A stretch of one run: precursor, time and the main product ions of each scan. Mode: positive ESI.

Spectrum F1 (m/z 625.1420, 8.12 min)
++++ (over 60%) | 287.054
+++ (25 to 60%) | 177.056
++ (5 to 25%) | 288.056; 339.111; 625.146
+ (up to 5%) | 137.090; 178.050

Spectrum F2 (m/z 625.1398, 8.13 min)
++++ (over 60%) | 287.054
+++ (25 to 60%) | 177.054; 288.060
++ (5 to 25%) | 178.055
+ (up to 5%) | 283.165; 307.068; 321.136; 339.101; 625.148

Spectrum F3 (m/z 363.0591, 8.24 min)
++++ (over 60%) | 333.019; 348.051
++ (5 to 25%) | 137.022; 137.064; 147.102; 157.062; 163.040; 165.089; 175.071; 199.045; 217.043; 217.084; 227.112; 235.092; 235.134; 255.103; 259.093; 297.155; 301.026; 302.036; 305.037; 319.026; 327.175; 330.037; 334.025; 345.161; 349.049; 361.055

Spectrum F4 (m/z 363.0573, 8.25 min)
++++ (over 60%) | 333.023
+++ (25 to 60%) | 305.028; 334.023; 348.049
++ (5 to 25%) | 81.066; 147.083; 165.090; 201.098; 217.050; 229.090; 235.096; 255.101; 259.096; 301.022; 302.044; 327.169; 330.041; 345.167; 349.063; 361.052

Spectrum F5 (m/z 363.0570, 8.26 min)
++++ (over 60%) | 333.024; 348.043
+++ (25 to 60%) | 165.088; 305.029; 330.037
++ (5 to 25%) | 109.103; 137.052; 137.084; 147.075; 149.057; 213.091; 221.101; 225.111; 229.098; 231.093; 235.095; 239.099; 259.096; 267.101; 275.104; 299.183; 302.027; 330.151; 334.027; 335.026; 336.037; 349.056; 361.056

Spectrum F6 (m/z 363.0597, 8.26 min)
++++ (over 60%) | 333.024; 348.043
++ (5 to 25%) | 137.056; 149.062; 160.040; 163.030; 165.094; 166.092; 175.073; 183.077; 193.078; 218.060; 235.093; 241.077; 243.136; 247.085; 259.096; 295.188; 305.034; 318.029; 327.158; 330.032; 331.039; 334.030; 345.166; 349.046; 361.056

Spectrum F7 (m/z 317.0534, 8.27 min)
++++ (over 60%) | 302.040
++ (5 to 25%) | 109.101; 110.107; 121.068; 168.004; 183.021; 201.104; 223.112; 242.118; 302.154; 303.038
+ (up to 5%) | 188.149

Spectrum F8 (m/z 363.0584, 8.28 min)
++++ (over 60%) | 333.026; 348.049
+++ (25 to 60%) | 305.025; 330.031
++ (5 to 25%) | 69.035; 111.093; 137.059; 165.095; 177.049; 187.095; 207.043; 213.083; 218.102; 221.088; 227.138; 229.128; 241.086; 248.101; 257.265; 259.114; 261.111; 285.119; 306.027; 334.024; 348.148; 349.054

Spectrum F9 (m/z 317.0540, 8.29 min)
++++ (over 60%) | 302.041
++ (5 to 25%) | 303.053
+ (up to 5%) | 69.071; 81.070; 114.061; 137.044; 161.068; 163.019; 168.003; 187.092; 189.090; 241.125; 287.049; 299.066; 302.240; 304.038

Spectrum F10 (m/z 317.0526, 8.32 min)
++++ (over 60%) | 302.042
++ (5 to 25%) | 303.046
+ (up to 5%) | 137.059; 168.005; 169.018; 183.029; 197.096; 201.084; 223.104; 227.105; 228.109; 229.118; 241.122; 274.042; 297.188; 304.045

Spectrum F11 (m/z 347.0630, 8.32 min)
++++ (over 60%) | 317.030
+++ (25 to 60%) | 314.043; 332.052
++ (5 to 25%) | 109.101; 171.083; 213.035; 243.118; 244.126; 247.097; 275.151; 315.054; 318.038; 319.029; 331.031; 332.182; 333.052

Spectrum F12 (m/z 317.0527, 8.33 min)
++++ (over 60%) | 302.041
++ (5 to 25%) | 303.046
+ (up to 5%) | 168.007; 195.121; 223.107; 242.124; 287.057; 288.066; 304.050

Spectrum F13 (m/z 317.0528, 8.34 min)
++++ (over 60%) | 302.042
++ (5 to 25%) | 303.045
+ (up to 5%) | 168.004; 215.105; 241.119; 271.062; 304.050

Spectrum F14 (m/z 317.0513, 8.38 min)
++++ (over 60%) | 302.043
++ (5 to 25%) | 168.006; 303.046
+ (up to 5%) | 81.069; 97.111; 145.070; 157.066; 163.078; 171.076; 175.075; 177.087; 189.093; 195.131; 211.109; 223.114; 228.109; 231.191; 231.736; 234.142; 241.123; 271.071; 272.044; 287.051; 297.183; 297.230; 299.052; 304.046; 304.098

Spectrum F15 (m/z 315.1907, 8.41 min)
++++ (over 60%) | 302.042
++ (5 to 25%) | 81.069; 109.111; 157.059; 157.094; 168.009; 171.080; 177.087; 189.090; 203.111; 209.153; 210.100; 211.144; 213.123; 215.109; 216.116; 226.121; 229.116; 241.120; 297.178; 303.042
+ (up to 5%) | 137.058; 151.076; 187.958; 201.091; 223.128; 233.121; 237.120

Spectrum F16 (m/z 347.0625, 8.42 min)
++++ (over 60%) | 332.051
++ (5 to 25%) | 83.049; 109.101; 159.108; 175.071; 213.043; 317.019; 333.054
+ (up to 5%) | 107.044; 161.051; 185.102; 199.111; 203.103; 219.094; 229.119; 334.059

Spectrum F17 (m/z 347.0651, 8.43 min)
++++ (over 60%) | 332.053
++ (5 to 25%) | 83.048; 109.101; 216.105; 265.096; 333.058; 334.052
+ (up to 5%) | 95.080; 105.066; 147.079; 168.000; 193.104; 214.253; 217.110; 227.105; 234.102; 239.106; 239.169; 245.101; 245.145; 248.101; 252.152; 282.156; 317.030

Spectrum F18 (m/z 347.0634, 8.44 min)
++++ (over 60%) | 332.052
++ (5 to 25%) | 83.048; 333.058
+ (up to 5%) | 109.097; 125.090; 133.036; 151.114; 168.003; 175.076; 183.067; 187.109; 201.087; 201.121; 203.089; 229.124; 237.281; 245.111; 248.096; 255.147; 263.147; 316.067; 317.035; 334.063

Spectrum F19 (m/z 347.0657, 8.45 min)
++++ (over 60%) | 332.051
++ (5 to 25%) | 83.049; 109.099; 333.058
+ (up to 5%) | 105.031; 124.113; 168.007; 177.090; 183.068; 203.132; 213.084; 239.145; 248.103; 248.146; 255.151; 275.052; 283.164; 289.046; 301.182; 303.042; 318.031; 329.055; 334.057

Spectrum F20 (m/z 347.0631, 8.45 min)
++++ (over 60%) | 332.050
++ (5 to 25%) | 83.048; 109.103; 213.038; 333.054
+ (up to 5%) | 110.106; 137.007; 137.057; 147.085; 158.076; 167.032; 191.074; 196.076; 197.095; 199.091; 211.191; 213.199; 267.123; 289.024; 313.247; 317.024; 318.027

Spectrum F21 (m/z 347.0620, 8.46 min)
++++ (over 60%) | 332.050
++ (5 to 25%) | 83.049; 205.086; 213.042; 317.030; 333.054; 334.056
+ (up to 5%) | 135.127; 164.026; 183.105; 215.083; 218.128; 219.186; 231.100; 234.107; 263.130; 265.136; 289.050; 293.083; 332.228

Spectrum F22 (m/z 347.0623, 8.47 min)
++++ (over 60%) | 332.051
++ (5 to 25%) | 83.049; 333.058
+ (up to 5%) | 69.071; 81.073; 109.102; 167.079; 168.002; 177.104; 193.082; 197.088; 201.092; 205.106; 212.146; 213.040; 213.082; 215.111; 227.119; 234.100; 251.040; 293.137; 311.163; 317.026; 331.177; 334.057

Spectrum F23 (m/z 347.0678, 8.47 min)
++++ (over 60%) | 332.051
++ (5 to 25%) | 83.051; 109.105; 213.032; 333.050
+ (up to 5%) | 95.086; 169.012; 171.165; 173.078; 173.119; 185.095; 201.100; 203.108; 213.095; 217.079; 227.108; 229.131; 245.120; 246.059; 253.131; 261.153; 293.190; 303.063; 317.025

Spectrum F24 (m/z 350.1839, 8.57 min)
++++ (over 60%) | 83.048
+++ (25 to 60%) | 230.119; 234.113; 252.123
++ (5 to 25%) | 81.069; 84.051; 98.060; 109.099; 119.086; 121.063; 121.095; 137.056; 145.061; 147.079; 149.059; 149.096; 164.110; 173.064; 189.092; 199.103; 204.136; 206.115; 229.122; 232.128; 235.119; 243.142; 250.152; 258.119

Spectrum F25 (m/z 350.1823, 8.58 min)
++++ (over 60%) | 83.049
+++ (25 to 60%) | 234.112
++ (5 to 25%) | 81.069; 86.058; 98.062; 99.067; 121.060; 145.063; 147.080; 164.065; 164.103; 187.145; 204.135; 206.118; 213.044; 229.126; 230.118; 232.135; 250.150; 252.125; 253.124; 258.115
+ (up to 5%) | 84.052; 110.114; 163.123; 227.146; 230.155; 259.123

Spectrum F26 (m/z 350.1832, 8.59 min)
++++ (over 60%) | 83.049
+++ (25 to 60%) | 232.132; 234.113
++ (5 to 25%) | 81.076; 84.051; 86.059; 98.061; 109.101; 119.086; 121.061; 125.097; 133.064; 145.066; 147.079; 148.073; 164.068; 164.105; 165.107; 192.102; 199.114; 204.134; 206.119; 229.123; 230.117; 235.122; 250.146; 252.119; 258.151

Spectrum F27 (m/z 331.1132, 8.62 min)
++++ (over 60%) | 151.075
+++ (25 to 60%) | 83.049; 133.068
++ (5 to 25%) | 69.031; 79.048; 81.035; 83.082; 95.012; 101.071; 105.066; 109.099; 119.086; 121.109; 129.068; 131.088; 147.081; 149.093; 152.075; 157.069; 165.089; 175.074; 177.090; 189.098; 203.106; 212.135; 227.107; 229.120; 263.151

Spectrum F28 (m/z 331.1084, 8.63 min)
++++ (over 60%) | 151.075
+++ (25 to 60%) | 133.066; 147.079
++ (5 to 25%) | 81.036; 81.069; 83.050; 95.014; 105.069; 109.065; 109.101; 119.089; 121.096; 123.087; 134.071; 135.115; 137.061; 152.078; 158.073; 165.092; 175.074; 189.086; 221.108; 225.119; 227.115; 229.120; 231.146; 240.166; 263.149

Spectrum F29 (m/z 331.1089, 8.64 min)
++++ (over 60%) | 151.075
+++ (25 to 60%) | 109.102; 133.064; 147.079
++ (5 to 25%) | 59.051; 67.053; 81.033; 81.068; 83.048; 91.055; 93.067; 105.070; 107.049; 119.087; 131.083; 134.067; 149.093; 157.064; 175.078; 193.093; 229.125
+ (up to 5%) | 109.069; 135.117; 150.084; 171.081; 211.097; 227.149; 231.149

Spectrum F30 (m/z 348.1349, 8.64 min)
++++ (over 60%) | 151.076
+++ (25 to 60%) | 83.049; 133.064
++ (5 to 25%) | 81.069; 101.059; 105.070; 109.064; 109.104; 119.084; 123.080; 134.069; 135.115; 137.064; 147.084; 149.094; 152.078; 165.059; 175.076; 189.099; 193.089; 209.087; 216.108; 225.090; 227.106; 231.140; 232.139; 234.112; 252.119

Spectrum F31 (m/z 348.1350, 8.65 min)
++++ (over 60%) | 151.075
+++ (25 to 60%) | 133.064
++ (5 to 25%) | 81.033; 81.068; 83.047; 86.058; 101.058; 109.062; 109.101; 111.096; 134.066; 147.082; 148.079; 149.097; 152.080; 165.056; 175.076; 229.122; 234.116; 252.136; 253.118; 313.183
+ (up to 5%) | 107.044; 135.110; 177.090; 187.100; 206.118; 231.139

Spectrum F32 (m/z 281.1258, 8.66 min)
++++ (over 60%) | 83.049
+++ (25 to 60%) | 105.034; 123.044
++ (5 to 25%) | 95.048; 137.058; 165.059; 183.066
+ (up to 5%) | 77.034; 106.036; 121.062; 124.037; 125.046; 129.071; 139.026; 142.073; 161.067

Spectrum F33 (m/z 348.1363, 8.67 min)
++++ (over 60%) | 151.075
+++ (25 to 60%) | 133.063
++ (5 to 25%) | 83.049; 101.059; 105.067; 109.103; 135.117; 147.082; 152.079; 165.053; 175.069; 213.044; 213.123; 231.138; 261.156
+ (up to 5%) | 81.034; 91.055; 107.092; 134.068; 189.090; 201.088; 209.095; 215.106; 252.119; 261.121; 295.172; 313.176; 329.190

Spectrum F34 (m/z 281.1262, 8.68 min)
++++ (over 60%) | 83.049
+++ (25 to 60%) | 105.033; 123.043
++ (5 to 25%) | 95.048; 137.060; 165.054; 183.065
+ (up to 5%) | 67.056; 81.078; 84.052; 106.035; 109.087; 117.066; 119.085; 124.050; 163.073; 164.078; 167.076; 184.063; 197.090; 221.157

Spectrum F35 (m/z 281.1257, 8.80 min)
++++ (over 60%) | 83.049
+++ (25 to 60%) | 123.044; 183.065
++ (5 to 25%) | 84.051; 95.050; 165.054
+ (up to 5%) | 67.054; 77.051; 93.070; 96.051; 105.033; 107.088; 109.062; 124.046; 125.024; 135.087; 137.058; 141.051; 147.082; 149.096; 166.061; 184.074; 275.260

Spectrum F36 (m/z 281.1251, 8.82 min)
++++ (over 60%) | 83.049
+++ (25 to 60%) | 123.044
++ (5 to 25%) | 95.048; 165.053; 183.065
+ (up to 5%) | 67.053; 79.053; 84.053; 93.071; 105.033; 109.064; 111.007; 124.047; 125.022; 133.066; 135.079; 137.059; 138.064; 141.055; 147.051; 160.872; 161.054; 184.068

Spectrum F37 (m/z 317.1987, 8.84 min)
++++ (over 60%) | 213.131; 225.127
+++ (25 to 60%) | 171.077
++ (5 to 25%) | 83.085; 97.112; 145.067; 145.100; 157.068; 158.066; 159.079; 185.100; 187.112; 189.088; 197.098; 198.106; 199.118; 201.138; 212.165; 214.134; 223.110; 226.134; 227.128; 231.140; 239.138; 269.199; 281.191; 282.195; 302.036

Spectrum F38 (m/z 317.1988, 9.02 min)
++++ (over 60%) | 225.128; 281.188
+++ (25 to 60%) | 239.146; 253.155
++ (5 to 25%) | 83.047; 157.104; 159.101; 171.079; 172.079; 173.101; 183.107; 185.095; 197.094; 197.129; 199.115; 211.111; 212.118; 213.128; 223.108; 226.126; 227.149; 238.130; 240.151; 252.148; 254.178; 269.188; 282.191; 299.202

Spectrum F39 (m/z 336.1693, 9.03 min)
++++ (over 60%) | 83.049; 192.101
+++ (25 to 60%) | 238.109
++ (5 to 25%) | 84.050; 174.092; 190.120; 193.108; 196.108; 216.102; 220.101; 236.130; 239.108; 272.159
+ (up to 5%) | 122.064; 149.091; 150.084; 151.074; 153.090; 163.115; 168.066; 177.086; 188.115; 202.086; 212.111; 217.107; 234.110; 254.157; 262.110

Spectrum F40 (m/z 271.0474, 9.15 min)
++++ (over 60%) | 119.048; 153.023
+++ (25 to 60%) | 240.088

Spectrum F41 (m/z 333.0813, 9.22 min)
++++ (over 60%) | 183.029
+++ (25 to 60%) | 168.003
++ (5 to 25%) | 137.060; 145.026; 177.053; 177.089; 184.031; 187.099; 190.092; 191.071; 207.069; 213.124; 221.079; 224.074; 227.107; 228.099; 268.152; 294.090; 313.206

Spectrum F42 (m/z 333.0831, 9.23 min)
++++ (over 60%) | 183.028
+++ (25 to 60%) | 177.052
++ (5 to 25%) | 145.032; 168.003; 177.113; 184.032; 193.175; 199.069; 227.050; 227.100; 239.128; 272.170; 297.149; 314.211
+ (up to 5%) | 137.065; 151.098; 157.067; 175.070; 185.146; 188.089; 209.047; 215.118; 230.164; 267.133; 313.231

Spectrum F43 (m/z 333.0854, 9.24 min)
++++ (over 60%) | 183.028
++ (5 to 25%) | 137.056; 145.030; 150.070; 168.005; 177.058; 184.027; 227.057
+ (up to 5%) | 117.030; 140.006; 147.071; 149.060; 153.014; 155.130; 157.055; 163.074; 169.015; 178.061; 184.074; 191.090; 192.143; 197.010; 225.067; 229.118; 251.150; 291.090

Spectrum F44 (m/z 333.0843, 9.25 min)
++++ (over 60%) | 183.029
+++ (25 to 60%) | 168.007; 177.055
++ (5 to 25%) | 145.030; 146.030; 184.033; 197.041; 227.052
+ (up to 5%) | 109.101; 117.031; 137.073; 141.021; 150.070; 151.075; 165.053; 166.039; 168.998; 178.059; 185.034; 199.059; 201.091; 209.090; 212.031; 212.100; 223.094; 228.049; 241.108; 289.269

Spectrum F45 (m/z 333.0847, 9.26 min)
++++ (over 60%) | 183.028
+++ (25 to 60%) | 168.007; 177.055
++ (5 to 25%) | 145.028; 178.061; 184.034; 197.040; 227.060
+ (up to 5%) | 137.061; 146.031; 150.063; 157.067; 158.992; 163.038; 167.084; 169.011; 175.072; 182.020; 183.143; 185.039; 189.090; 191.142; 212.035; 215.154; 219.064

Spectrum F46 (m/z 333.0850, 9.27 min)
++++ (over 60%) | 183.029
+++ (25 to 60%) | 177.054
++ (5 to 25%) | 145.027; 168.006; 184.032; 197.044; 227.054
+ (up to 5%) | 69.067; 99.045; 137.062; 146.030; 150.066; 153.051; 163.040; 169.010; 171.074; 178.061; 182.019; 182.091; 186.016; 190.116; 195.121; 198.045; 209.048; 212.032; 219.093; 223.158; 313.169

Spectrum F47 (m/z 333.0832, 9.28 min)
++++ (over 60%) | 183.029
+++ (25 to 60%) | 177.055
++ (5 to 25%) | 145.027; 168.006; 184.032; 197.043; 227.054
+ (up to 5%) | 117.031; 137.017; 137.059; 146.027; 150.068; 153.052; 155.036; 163.040; 169.023; 178.058; 182.017; 186.014; 187.080; 191.214; 192.103; 198.045; 209.046; 238.140; 239.089; 265.104; 318.070

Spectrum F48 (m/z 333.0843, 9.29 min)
++++ (over 60%) | 183.029
+++ (25 to 60%) | 177.054
++ (5 to 25%) | 145.027; 168.006; 169.011; 184.032; 197.045
+ (up to 5%) | 117.031; 137.058; 140.008; 146.025; 150.068; 154.022; 163.037; 178.056; 182.037; 185.034; 185.055; 198.051; 209.048; 227.056; 318.084

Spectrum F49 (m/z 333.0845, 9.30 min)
++++ (over 60%) | 183.028
+++ (25 to 60%) | 168.004; 177.054; 197.044
++ (5 to 25%) | 145.029; 184.031; 198.048
+ (up to 5%) | 117.035; 136.015; 137.059; 150.072; 163.040; 169.009; 178.056; 182.025; 182.068; 183.128; 185.028; 186.014; 199.057; 209.041; 209.077; 227.052; 317.070

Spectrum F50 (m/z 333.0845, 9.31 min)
++++ (over 60%) | 183.028
+++ (25 to 60%) | 177.053; 197.043
++ (5 to 25%) | 145.028; 163.040; 168.005; 184.033
+ (up to 5%) | 117.032; 137.059; 146.032; 150.066; 151.074; 164.009; 169.010; 178.056; 182.021; 183.127; 191.097; 198.049; 199.048; 209.046; 227.056

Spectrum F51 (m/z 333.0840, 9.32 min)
++++ (over 60%) | 183.028
+++ (25 to 60%) | 197.044
++ (5 to 25%) | 145.027; 168.005; 177.055; 184.030
+ (up to 5%) | 117.033; 137.064; 150.068; 153.053; 163.039; 164.010; 169.009; 178.058; 182.020; 186.014; 198.046; 209.043

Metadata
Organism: Eremophila duttonii
Acquired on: micrOTOF-Q II
This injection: setting: eremean; phylogenetic clade: h; material: leaf extract
Dataset: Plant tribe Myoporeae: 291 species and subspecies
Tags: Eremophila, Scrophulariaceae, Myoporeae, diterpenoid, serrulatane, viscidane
